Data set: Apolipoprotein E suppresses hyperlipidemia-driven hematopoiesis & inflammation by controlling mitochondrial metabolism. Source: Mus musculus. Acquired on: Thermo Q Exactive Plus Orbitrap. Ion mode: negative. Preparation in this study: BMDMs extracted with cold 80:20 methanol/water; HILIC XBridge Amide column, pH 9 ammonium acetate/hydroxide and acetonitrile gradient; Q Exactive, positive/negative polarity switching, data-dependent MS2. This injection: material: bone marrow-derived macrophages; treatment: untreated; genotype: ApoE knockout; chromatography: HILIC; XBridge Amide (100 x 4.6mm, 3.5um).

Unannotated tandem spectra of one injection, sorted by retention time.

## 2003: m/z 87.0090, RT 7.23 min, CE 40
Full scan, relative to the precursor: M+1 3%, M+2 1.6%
67.113:12 69.178:11 87.009:100

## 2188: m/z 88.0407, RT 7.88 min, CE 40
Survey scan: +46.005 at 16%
59.014:4 71.014:31 72.993:2 88.041:100

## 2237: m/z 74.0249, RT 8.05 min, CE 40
51.517:2 52.293:2 63.640:3 64.403:3 69.146:3 70.510:3 74.025:100

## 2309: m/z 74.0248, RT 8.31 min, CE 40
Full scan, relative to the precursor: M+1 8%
56.389:3 60.364:3 74.025:100

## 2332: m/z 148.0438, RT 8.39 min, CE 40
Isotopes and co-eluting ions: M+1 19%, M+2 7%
59.014:100 71.014:65 75.009:30 89.045:26 96.009:30 100.040:53 148.044:81

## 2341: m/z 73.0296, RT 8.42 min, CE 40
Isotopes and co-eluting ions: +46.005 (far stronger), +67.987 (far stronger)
63.837:4 73.030:100

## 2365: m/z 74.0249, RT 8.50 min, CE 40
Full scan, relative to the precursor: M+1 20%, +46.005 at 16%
51.150:3 56.222:3 59.912:3 63.894:3 63.925:3 74.025:100

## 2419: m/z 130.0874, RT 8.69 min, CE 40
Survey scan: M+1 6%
105.406:2 130.087:100

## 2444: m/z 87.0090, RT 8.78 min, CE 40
71.569:9 87.009:100

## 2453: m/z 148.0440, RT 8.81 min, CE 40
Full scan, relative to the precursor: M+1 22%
70.030:100 100.041:60 103.957:72 120.066:76 148.044:47

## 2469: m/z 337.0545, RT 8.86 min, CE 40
59.014:100 141.017:16 239.069:3

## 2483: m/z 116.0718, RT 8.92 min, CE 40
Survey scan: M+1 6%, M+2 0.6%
73.029:2 116.072:100

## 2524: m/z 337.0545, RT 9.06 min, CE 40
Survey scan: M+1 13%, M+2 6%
59.014:100 141.017:6 156.991:5

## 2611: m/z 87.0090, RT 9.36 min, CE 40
67.518:9 87.009:100

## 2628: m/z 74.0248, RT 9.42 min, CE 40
50.870:8 51.136:8 58.939:10 67.535:9 74.025:100

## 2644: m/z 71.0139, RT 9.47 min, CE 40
52.059:14 71.014:100 71.017:14

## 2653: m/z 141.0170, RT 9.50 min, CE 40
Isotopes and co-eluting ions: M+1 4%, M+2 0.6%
59.014:100

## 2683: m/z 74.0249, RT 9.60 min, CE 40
50.712:11 50.719:9 56.831:10 57.329:10 57.812:11 64.187:10 64.486:11 74.025:100

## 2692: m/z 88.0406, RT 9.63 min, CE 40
70.942:1 88.041:100

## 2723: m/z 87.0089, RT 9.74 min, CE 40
61.862:11 65.895:11 87.009:100

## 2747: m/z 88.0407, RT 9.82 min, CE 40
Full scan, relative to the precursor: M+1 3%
71.014:1 88.041:100

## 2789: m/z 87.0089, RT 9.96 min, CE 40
56.009:20 61.430:25 64.371:27 64.938:30 87.009:100

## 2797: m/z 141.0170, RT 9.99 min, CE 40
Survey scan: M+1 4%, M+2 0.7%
59.014:100

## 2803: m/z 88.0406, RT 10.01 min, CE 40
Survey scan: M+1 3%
83.024:1 88.041:100

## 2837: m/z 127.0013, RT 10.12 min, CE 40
85.030:100 85.066:8 88.040:11 111.045:10

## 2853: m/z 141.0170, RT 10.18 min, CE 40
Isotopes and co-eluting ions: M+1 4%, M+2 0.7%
59.014:100

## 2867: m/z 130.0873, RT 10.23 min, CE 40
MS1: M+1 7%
86.945:1 130.088:100

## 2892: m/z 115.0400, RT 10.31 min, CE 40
71.050:100 115.040:94

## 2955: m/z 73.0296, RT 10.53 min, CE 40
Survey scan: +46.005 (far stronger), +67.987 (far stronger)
73.030:100

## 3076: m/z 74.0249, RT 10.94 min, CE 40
56.616:5 74.025:100

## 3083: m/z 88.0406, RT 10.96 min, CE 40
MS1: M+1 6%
85.968:1 88.041:100

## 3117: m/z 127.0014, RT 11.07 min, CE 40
59.014:82 85.066:100 97.142:94 99.197:96 103.549:84 114.091:94

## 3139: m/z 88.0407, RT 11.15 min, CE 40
73.571:1 88.041:100

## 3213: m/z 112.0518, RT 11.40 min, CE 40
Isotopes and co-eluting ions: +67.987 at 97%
54.655:1 112.052:100

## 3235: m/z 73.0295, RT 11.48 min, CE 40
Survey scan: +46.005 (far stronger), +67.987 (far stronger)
51.376:3 73.030:100

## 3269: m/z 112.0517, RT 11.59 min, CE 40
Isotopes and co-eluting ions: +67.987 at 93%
68.996:3 112.052:100

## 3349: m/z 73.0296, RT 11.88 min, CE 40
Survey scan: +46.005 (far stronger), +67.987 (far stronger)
53.883:100

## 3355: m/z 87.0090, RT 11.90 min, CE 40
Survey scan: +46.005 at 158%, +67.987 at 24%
51.331:19 58.445:15 77.847:18 77.908:17 81.914:17 85.240:17 87.009:100

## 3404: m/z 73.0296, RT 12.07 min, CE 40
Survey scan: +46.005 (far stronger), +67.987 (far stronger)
68.881:3 73.030:100

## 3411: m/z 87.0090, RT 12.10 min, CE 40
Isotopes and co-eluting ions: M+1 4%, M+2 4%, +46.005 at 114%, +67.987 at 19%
75.076:15 87.009:100

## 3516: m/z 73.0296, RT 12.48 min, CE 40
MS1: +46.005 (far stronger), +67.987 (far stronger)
63.455:3 73.030:100

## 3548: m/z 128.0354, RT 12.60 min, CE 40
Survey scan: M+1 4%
85.030:2 128.036:100

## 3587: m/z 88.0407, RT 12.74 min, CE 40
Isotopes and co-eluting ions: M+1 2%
77.455:1 88.041:100

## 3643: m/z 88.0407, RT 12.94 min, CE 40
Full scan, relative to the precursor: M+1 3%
50.936:1 51.026:1 64.081:1 66.985:1 88.041:100

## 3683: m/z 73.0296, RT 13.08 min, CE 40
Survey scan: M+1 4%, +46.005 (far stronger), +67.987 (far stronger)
51.371:3 73.030:100

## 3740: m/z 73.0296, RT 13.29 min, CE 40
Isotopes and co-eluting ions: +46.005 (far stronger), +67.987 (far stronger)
56.981:4 73.030:100

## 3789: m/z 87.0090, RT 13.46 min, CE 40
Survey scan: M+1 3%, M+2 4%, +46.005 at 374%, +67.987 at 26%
65.501:16 68.617:19 79.219:18 79.801:17 87.009:100

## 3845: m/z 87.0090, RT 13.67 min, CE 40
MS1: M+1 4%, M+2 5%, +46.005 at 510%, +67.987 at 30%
50.942:14 51.009:14 53.507:15 56.696:16 58.785:16 87.009:100

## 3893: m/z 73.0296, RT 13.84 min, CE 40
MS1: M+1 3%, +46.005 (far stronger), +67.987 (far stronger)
73.030:100

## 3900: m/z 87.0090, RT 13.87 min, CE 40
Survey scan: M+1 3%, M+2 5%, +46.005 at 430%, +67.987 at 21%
75.057:21 87.009:100

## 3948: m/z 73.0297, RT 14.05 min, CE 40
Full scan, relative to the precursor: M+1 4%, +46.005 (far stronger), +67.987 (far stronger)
72.993:6 73.030:100

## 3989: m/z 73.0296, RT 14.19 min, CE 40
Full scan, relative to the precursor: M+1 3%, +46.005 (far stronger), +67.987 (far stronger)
59.707:100

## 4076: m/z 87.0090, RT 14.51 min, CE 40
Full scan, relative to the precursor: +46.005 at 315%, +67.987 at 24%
54.351:20 62.904:20 79.731:25 87.009:100

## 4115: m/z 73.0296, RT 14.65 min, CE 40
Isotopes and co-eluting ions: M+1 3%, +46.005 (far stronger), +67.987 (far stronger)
62.100:3 73.030:100

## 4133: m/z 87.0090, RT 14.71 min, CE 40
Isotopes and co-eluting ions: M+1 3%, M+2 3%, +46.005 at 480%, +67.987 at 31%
53.041:15 55.649:19 57.206:18 58.270:17 87.009:100

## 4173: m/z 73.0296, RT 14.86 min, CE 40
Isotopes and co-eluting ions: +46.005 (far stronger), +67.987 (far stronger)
54.484:100

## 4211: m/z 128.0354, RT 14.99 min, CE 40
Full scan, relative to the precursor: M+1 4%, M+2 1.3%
82.030:3 128.036:100

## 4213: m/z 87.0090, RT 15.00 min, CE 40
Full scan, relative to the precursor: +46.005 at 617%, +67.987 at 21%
69.996:14 73.603:13 87.009:100

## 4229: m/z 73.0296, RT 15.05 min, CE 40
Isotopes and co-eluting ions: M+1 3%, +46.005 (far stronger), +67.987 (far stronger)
58.180:100

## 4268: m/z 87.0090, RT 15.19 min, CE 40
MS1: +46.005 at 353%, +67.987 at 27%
87.009:100

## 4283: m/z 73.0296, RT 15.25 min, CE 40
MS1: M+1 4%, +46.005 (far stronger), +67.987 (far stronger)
70.531:3 73.030:100

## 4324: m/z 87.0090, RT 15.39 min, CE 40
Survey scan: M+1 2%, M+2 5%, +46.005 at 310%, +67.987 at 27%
87.009:100 87.046:28

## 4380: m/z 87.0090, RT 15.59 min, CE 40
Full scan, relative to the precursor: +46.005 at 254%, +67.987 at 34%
53.797:25 56.747:27 57.381:25 70.065:23 78.527:27 79.328:26 87.009:100
